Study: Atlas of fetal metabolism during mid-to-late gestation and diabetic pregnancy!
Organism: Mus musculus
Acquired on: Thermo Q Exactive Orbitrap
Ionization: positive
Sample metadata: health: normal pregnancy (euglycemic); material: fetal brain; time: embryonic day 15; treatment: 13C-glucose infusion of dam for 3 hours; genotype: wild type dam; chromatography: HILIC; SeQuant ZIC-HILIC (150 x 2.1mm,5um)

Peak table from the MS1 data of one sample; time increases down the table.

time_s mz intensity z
1377 200.201 5.6e4 -
1377 224.201 5.3e4 -
1377 122.081 4.7e4 -
1377 272.258 3.8e4 -
1377 401.247 3.6e4 -
1377 210.185 3.6e4 -
1377 186.185 3.5e4 -
1377 449.911 3.2e4 -
1377 406.222 3.2e4 -
1377 405.199 3.1e4 -
1377 231.116 3.0e4 -
1377 223.096 2.9e4 -
1377 430.887 2.7e4 -
1377 200.164 2.7e4 -
1377 315.252 2.6e4 -
1377 370.981 2.3e4 -
1377 423.248 2.3e4 -
1377 214.180 2.2e4 -
1377 300.289 2.2e4 -
1377 216.196 2.1e4 -
1377 370.233 2.1e4 -
1377 144.138 2.1e4 -
1377 330.217 2.1e4 -
1377 353.265 2.0e4 -
1377 376.341 2.0e4 -
1377 198.185 1.9e4 -
1377 258.206 1.9e4 -
1377 251.175 1.9e4 -
1377 161.096 1.9e4 -
1377 211.169 1.8e4 -
1377 226.180 1.8e4 -
1377 174.149 1.8e4 -
1377 162.112 1.8e4 -
1377 177.127 1.8e4 -
1377 294.206 1.7e4 -
1377 173.128 1.7e4 -
1377 227.200 1.7e4 -
1377 257.222 1.6e4 -
1377 327.077 1.6e4 -
1377 313.982 1.6e4 -
1377 310.200 1.5e4 -
1377 428.890 1.5e4 -
1377 201.159 1.5e4 -
1377 680.479 1.5e4 -
1377 241.085 1.4e4 -
1377 91.055 1.4e4 -
1377 255.231 1.3e4 -
1377 358.200 1.3e4 -
1377 265.191 1.3e4 -
1377 91.054 1.3e4 -
1377 221.017 1.2e4 -
1377 256.226 1.2e4 -
1377 328.201 1.1e4 -
1377 236.164 1.1e4 -
1377 336.325 1.1e4 -
1377 253.190 1.1e4 -
1377 270.279 1.0e4 -
1377 188.164 1.0e4 -
1377 331.201 1.0e4 -
1377 119.086 9.8e3 -
1377 241.216 9.3e3 -
1377 179.106 9.2e3 -
1377 364.341 9.1e3 -
1377 270.242 8.6e3 -
1377 223.169 8.4e3 -
1377 292.284 8.4e3 -
1377 193.159 7.8e3 -
1377 239.128 7.6e3 -
1380 237.196 2.0e5 1
1380 249.196 1.4e5 1
1380 256.263 9.6e4 1
1380 158.154 9.0e4 -
1380 250.180 7.8e4 1
1380 338.341 6.6e4 1
1380 228.232 6.0e4 -
1380 172.169 4.7e4 -
1380 220.169 3.6e4 -
1380 181.133 3.1e4 -
1380 225.196 2.9e4 -
1380 214.216 2.4e4 -
1380 212.136 2.1e4 -
1380 242.247 2.0e4 -
1380 297.159 1.9e4 -
1380 261.159 1.8e4 -
1380 165.102 1.7e4 -
1380 353.206 1.6e4 -
1380 230.117 1.5e4 -
1380 223.180 1.5e4 -
1380 222.185 1.4e4 -
1380 194.154 1.4e4 -
1380 156.138 1.4e4 -
1380 284.294 1.3e4 -
1380 170.154 1.3e4 -
1380 264.207 1.3e4 -
1380 146.117 1.3e4 -
1380 212.111 1.2e4 -
1380 182.117 1.1e4 -
1380 154.122 1.1e4 -
1380 274.931 1.0e4 -
1380 147.080 1.0e4 -
1380 168.138 1.0e4 -
1380 204.159 1.0e4 -
1380 264.195 8.8e3 -
1384 169.133 6.7e4 -
1384 188.957 4.7e4 -
1384 151.086 3.3e4 -
1384 180.102 2.8e4 -
1384 236.201 2.4e4 -
1384 391.959 2.2e4 -
1384 433.356 2.1e4 -
1384 400.886 2.1e4 -
1384 396.915 1.9e4 -
1384 226.122 1.7e4 -
1384 219.047 1.6e4 -
1384 162.091 1.4e4 -
1384 263.211 1.2e4 -
1384 178.122 1.0e4 -
1384 95.061 1.0e4 -
1384 179.118 8.6e3 -
1384 166.122 7.8e3 -
1384 164.107 7.5e3 -
1384 204.138 7.3e3 -
1387 220.133 1.0e5 1
1387 202.122 9.2e4 -
1387 190.957 4.2e4 -
1387 195.185 2.7e4 -
1387 181.170 2.5e4 -
1387 250.987 1.5e4 -
1387 245.201 1.5e4 -
1387 136.076 1.2e4 -
1387 150.091 1.0e4 -
1390 158.096 5.6e4 -
1390 132.077 1.9e4 -
1390 226.159 1.8e4 -
1390 139.123 1.5e4 -
1390 147.076 1.4e4 -
1390 313.320 1.0e4 -
1394 122.060 9.0e4 -
1394 218.211 7.8e4 1
1394 144.081 3.3e4 -
1394 195.113 1.4e4 -
1394 219.149 1.1e4 -
1394 208.934 5.9e3 -
1394 234.091 5.8e3 -
1397 184.169 2.0e4 -
1397 198.127 8.7e3 -
1401 138.066 2.2e4 -
1401 147.055 5.3e3 -
1401 89.071 4.2e3 -
1405 308.090 1.7e4 -
1405 300.927 5.5e3 -
1408 136.112 1.2e4 -
1408 298.346 6.4e3 -
1412 186.952 7.9e3 -
1412 270.315 6.7e3 -
1412 151.032 5.5e3 -
1412 193.170 4.8e3 -
1416 243.195 3.3e3 -
1419 180.981 1.1e4 -
1419 169.002 7.1e3 -
1419 164.970 6.6e3 -
1419 181.997 6.2e3 -
1419 213.195 4.6e3 -
1419 171.106 4.0e3 -
1419 149.060 3.6e3 -
1423 242.284 2.1e4 1
1423 392.959 4.5e3 -
1423 224.091 3.6e3 -
1423 139.075 3.3e3 -
1426 200.968 1.1e4 -
1426 239.236 4.6e3 -
1426 202.963 4.4e3 -
1426 395.919 3.3e3 -
1430 214.252 1.8e4 -
1430 268.190 3.3e3 -
1434 196.013 8.6e3 -
1434 295.972 7.6e3 -
1434 210.028 7.0e3 -
1434 500.889 3.9e3 -
1434 198.008 3.4e3 -
1434 204.086 3.0e3 -
1437 194.997 1.8e4 -
1437 207.017 6.8e3 -
1437 215.138 3.6e3 -
1437 112.051 3.3e3 -
1437 150.076 3.1e3 -
1437 212.053 3.1e3 -
1441 193.002 4.5e4 -
1441 178.986 2.7e4 -
1441 214.983 6.9e3 -
1445 171.120 5.6e3 -
1445 209.153 4.3e3 -
1445 518.899 3.3e3 -
1448 212.179 1.7e4 -
1448 244.263 4.3e3 -
1448 215.211 3.5e3 -
1455 194.154 5.5e3 -
1463 164.107 3.5e3 -
1463 468.388 3.4e3 -
1466 513.944 3.9e3 -
